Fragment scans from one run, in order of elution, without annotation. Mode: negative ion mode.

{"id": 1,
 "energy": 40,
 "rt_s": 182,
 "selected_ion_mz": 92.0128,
 "x": [65.015,66.010],
 "rel_int": [57,100]}

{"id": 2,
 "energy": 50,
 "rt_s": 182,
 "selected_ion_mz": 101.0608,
 "x": [100.925,100.934,100.946,101.061],
 "rel_int": [29,31,100,67]}

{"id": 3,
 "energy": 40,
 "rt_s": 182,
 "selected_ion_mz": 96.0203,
 "x": [58.726,96.020],
 "rel_int": [2,100]}

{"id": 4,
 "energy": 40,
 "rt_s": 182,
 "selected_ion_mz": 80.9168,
 "x": [55.946,60.474,80.917],
 "rel_int": [6,5,100]}

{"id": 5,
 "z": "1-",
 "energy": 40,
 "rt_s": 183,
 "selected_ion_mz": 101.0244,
 "x": [62.065,101.024],
 "rel_int": [64,100]}

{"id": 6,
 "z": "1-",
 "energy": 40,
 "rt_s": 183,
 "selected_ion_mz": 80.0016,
 "x": [74.705,77.277,80.002],
 "rel_int": [2,2,100]}

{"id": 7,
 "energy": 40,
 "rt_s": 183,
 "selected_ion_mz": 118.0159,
 "x": [66.010,74.025,90.010,100.926,104.961,118.016],
 "rel_int": [16,37,31,100,10,61]}

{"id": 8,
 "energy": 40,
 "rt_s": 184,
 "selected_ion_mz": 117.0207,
 "x": [59.014,90.010,99.926,117.021],
 "rel_int": [3,4,100,60]}

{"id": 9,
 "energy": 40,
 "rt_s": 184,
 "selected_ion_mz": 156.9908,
 "x": [59.014,112.923,114.934,144.181],
 "rel_int": [100,29,24,6]}

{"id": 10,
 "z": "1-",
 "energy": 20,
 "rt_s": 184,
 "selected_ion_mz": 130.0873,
 "x": [94.113,130.087],
 "rel_int": [1,100]}

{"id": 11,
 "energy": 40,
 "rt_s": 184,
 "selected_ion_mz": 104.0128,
 "x": [79.796,82.081,102.470,104.013],
 "rel_int": [5,4,4,100]}

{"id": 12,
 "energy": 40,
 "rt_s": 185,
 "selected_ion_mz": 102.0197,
 "x": [57.710,59.252,60.494,67.181,85.011,87.525,102.020],
 "rel_int": [48,44,46,48,43,48,100]}

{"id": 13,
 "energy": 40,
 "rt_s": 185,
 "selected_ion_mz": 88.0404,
 "x": [88.040],
 "rel_int": [100]}

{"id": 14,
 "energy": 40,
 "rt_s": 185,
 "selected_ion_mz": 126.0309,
 "x": [82.030,126.031],
 "rel_int": [35,100]}

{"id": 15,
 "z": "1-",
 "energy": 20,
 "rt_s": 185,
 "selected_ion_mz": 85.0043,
 "x": [57.498,65.399,70.280],
 "rel_int": [99,100,98]}

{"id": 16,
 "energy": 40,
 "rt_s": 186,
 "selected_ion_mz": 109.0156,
 "x": [58.596,66.010,109.016],
 "rel_int": [5,7,100]}

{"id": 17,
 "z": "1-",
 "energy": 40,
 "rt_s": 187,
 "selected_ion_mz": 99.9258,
 "x": [52.465,72.121,95.980,99.926],
 "rel_int": [9,7,7,100]}

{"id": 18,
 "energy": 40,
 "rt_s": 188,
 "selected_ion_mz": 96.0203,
 "x": [60.754,77.069,96.020],
 "rel_int": [2,2,100]}

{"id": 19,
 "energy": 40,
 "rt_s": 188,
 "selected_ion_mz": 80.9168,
 "x": [53.807,80.917],
 "rel_int": [5,100]}

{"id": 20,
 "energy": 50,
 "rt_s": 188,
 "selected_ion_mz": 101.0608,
 "x": [59.014,101.061],
 "rel_int": [35,100]}

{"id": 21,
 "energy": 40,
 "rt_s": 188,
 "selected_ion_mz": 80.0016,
 "x": [63.728,80.002],
 "rel_int": [3,100]}

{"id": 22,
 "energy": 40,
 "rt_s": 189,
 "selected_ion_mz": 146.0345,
 "x": [61.988,66.010,92.013,118.016,119.024,146.036],
 "rel_int": [100,84,8,17,19,56]}

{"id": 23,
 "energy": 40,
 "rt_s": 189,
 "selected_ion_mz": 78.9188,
 "x": [78.919,78.959,79.018],
 "rel_int": [100,12,39]}

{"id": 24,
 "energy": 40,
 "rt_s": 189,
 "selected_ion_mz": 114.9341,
 "x": [71.014,97.932,98.951,114.934],
 "rel_int": [7,20,5,100]}

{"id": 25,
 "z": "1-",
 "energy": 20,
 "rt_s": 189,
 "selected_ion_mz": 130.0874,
 "x": [129.870,130.041,130.052,130.087],
 "rel_int": [2,2,2,100]}

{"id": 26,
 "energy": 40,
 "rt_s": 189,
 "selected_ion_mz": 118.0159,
 "x": [66.010,74.025,90.010,100.926,118.016],
 "rel_int": [8,8,30,34,100]}

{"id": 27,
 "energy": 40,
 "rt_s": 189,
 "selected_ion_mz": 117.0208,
 "x": [59.014,90.010,99.926,117.021],
 "rel_int": [4,4,100,41]}

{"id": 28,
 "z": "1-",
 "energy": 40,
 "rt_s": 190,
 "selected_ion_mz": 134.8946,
 "x": [66.010,92.026,93.021,99.926,108.032,134.895],
 "rel_int": [8,1,4,5,5,100]}

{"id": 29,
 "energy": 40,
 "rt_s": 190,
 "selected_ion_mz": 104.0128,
 "x": [51.870,51.941,52.172,74.734,75.346,78.581,97.239,104.013],
 "rel_int": [6,6,5,5,5,6,5,100]}

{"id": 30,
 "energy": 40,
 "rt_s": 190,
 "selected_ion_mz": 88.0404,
 "x": [50.859,54.052,62.624,81.975,88.040],
 "rel_int": [8,6,6,6,100]}

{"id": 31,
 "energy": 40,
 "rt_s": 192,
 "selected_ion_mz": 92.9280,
 "x": [64.007,65.015,66.010,92.928],
 "rel_int": [2,15,6,100]}

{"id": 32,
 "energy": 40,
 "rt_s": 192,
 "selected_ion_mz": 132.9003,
 "x": [71.014,72.993,97.931,115.004,132.900],
 "rel_int": [3,1,4,4,100]}

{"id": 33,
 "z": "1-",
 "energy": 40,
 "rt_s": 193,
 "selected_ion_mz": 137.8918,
 "x": [100.926,137.892],
 "rel_int": [5,100]}

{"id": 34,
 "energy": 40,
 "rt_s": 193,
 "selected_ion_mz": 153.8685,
 "x": [104.119,113.888,118.900,139.041,153.869],
 "rel_int": [1,1,2,1,100]}

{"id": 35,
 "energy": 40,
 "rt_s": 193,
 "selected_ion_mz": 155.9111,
 "x": [61.988,155.911],
 "rel_int": [100,56]}

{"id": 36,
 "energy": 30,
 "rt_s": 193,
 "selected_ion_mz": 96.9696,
 "x": [78.959,96.970],
 "rel_int": [100,63]}

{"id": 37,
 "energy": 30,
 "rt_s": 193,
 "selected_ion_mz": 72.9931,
 "x": [51.711,72.993],
 "rel_int": [38,100]}

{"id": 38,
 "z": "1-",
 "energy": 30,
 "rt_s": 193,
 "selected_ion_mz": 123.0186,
 "x": [54.127,59.013,69.025,79.957,92.235],
 "rel_int": [16,17,16,100,17]}

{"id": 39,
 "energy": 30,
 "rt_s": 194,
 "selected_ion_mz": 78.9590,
 "x": [65.334,68.855,74.772,75.383,78.959],
 "rel_int": [2,2,2,2,100]}

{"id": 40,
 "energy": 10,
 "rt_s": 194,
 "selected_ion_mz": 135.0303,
 "x": [134.867,134.873,134.895,134.916,134.922,134.937,135.042],
 "rel_int": [1,1,100,1,1,1,2]}

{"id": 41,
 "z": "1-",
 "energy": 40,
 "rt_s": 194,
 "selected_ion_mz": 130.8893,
 "x": [130.856,130.864,130.889,130.930,131.024],
 "rel_int": [1,1,100,1,1]}

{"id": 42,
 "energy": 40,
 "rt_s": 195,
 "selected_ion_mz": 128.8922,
 "x": [55.019,57.035,67.019,85.030,128.892],
 "rel_int": [1,3,2,1,100]}

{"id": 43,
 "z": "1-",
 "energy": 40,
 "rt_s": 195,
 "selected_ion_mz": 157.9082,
 "x": [61.988,157.908],
 "rel_int": [100,65]}

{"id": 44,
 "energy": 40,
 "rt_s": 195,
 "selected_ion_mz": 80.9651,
 "x": [80.917,80.965,81.005],
 "rel_int": [3,100,1]}

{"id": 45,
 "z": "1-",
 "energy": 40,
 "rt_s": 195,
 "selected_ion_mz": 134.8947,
 "x": [66.010,99.926,108.032,134.895],
 "rel_int": [1,4,1,100]}

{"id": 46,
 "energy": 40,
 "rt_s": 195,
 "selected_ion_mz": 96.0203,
 "x": [58.327,58.729,64.383,64.729,75.585,76.551,78.959,96.020],
 "rel_int": [3,2,3,2,3,2,15,100]}

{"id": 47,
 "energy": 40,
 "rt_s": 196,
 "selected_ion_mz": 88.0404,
 "x": [72.856,88.040],
 "rel_int": [7,100]}

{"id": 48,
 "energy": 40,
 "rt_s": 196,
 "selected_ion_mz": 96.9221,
 "x": [78.959,96.922],
 "rel_int": [100,26]}

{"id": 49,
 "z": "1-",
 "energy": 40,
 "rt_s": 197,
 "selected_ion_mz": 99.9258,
 "x": [87.982,99.926],
 "rel_int": [1,100]}

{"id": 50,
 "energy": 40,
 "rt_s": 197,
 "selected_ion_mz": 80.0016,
 "x": [63.904,80.002],
 "rel_int": [2,100]}

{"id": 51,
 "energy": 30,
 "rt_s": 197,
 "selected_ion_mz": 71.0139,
 "x": [70.946,71.014],
 "rel_int": [7,100]}

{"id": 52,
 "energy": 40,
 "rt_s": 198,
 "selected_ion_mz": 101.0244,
 "x": [59.014,101.025],
 "rel_int": [42,100]}

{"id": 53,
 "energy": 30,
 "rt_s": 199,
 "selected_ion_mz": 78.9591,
 "x": [52.837,53.038,61.681,62.354,78.959],
 "rel_int": [1,1,1,1,100]}

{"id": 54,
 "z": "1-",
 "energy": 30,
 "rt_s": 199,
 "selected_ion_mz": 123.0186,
 "x": [70.946,71.104,76.313,79.957],
 "rel_int": [50,21,23,100]}

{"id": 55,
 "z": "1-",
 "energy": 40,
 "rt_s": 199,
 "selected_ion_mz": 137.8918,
 "x": [76.919,100.926,137.892],
 "rel_int": [1,4,100]}

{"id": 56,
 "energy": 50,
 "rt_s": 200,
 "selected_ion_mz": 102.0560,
 "x": [101.924,101.939,102.020,102.057],
 "rel_int": [79,48,100,57]}

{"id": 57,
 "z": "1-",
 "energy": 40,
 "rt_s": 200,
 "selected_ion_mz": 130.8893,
 "x": [87.045,130.889],
 "rel_int": [1,100]}

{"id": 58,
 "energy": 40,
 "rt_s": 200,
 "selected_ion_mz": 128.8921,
 "x": [55.019,57.035,67.019,85.030,128.892],
 "rel_int": [1,4,3,1,100]}

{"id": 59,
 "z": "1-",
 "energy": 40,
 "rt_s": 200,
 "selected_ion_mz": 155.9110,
 "x": [61.988,155.911],
 "rel_int": [100,61]}

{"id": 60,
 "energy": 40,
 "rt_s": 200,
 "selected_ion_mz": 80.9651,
 "x": [80.917,80.965],
 "rel_int": [3,100]}

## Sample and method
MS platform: Thermo Orbitrap Exploris 120
Sample: run type: pooled QC; chromatography: HILIC; Premier ZHILIC column (2.1 × 100 mm, 1.7 μm); material: Colon
Title: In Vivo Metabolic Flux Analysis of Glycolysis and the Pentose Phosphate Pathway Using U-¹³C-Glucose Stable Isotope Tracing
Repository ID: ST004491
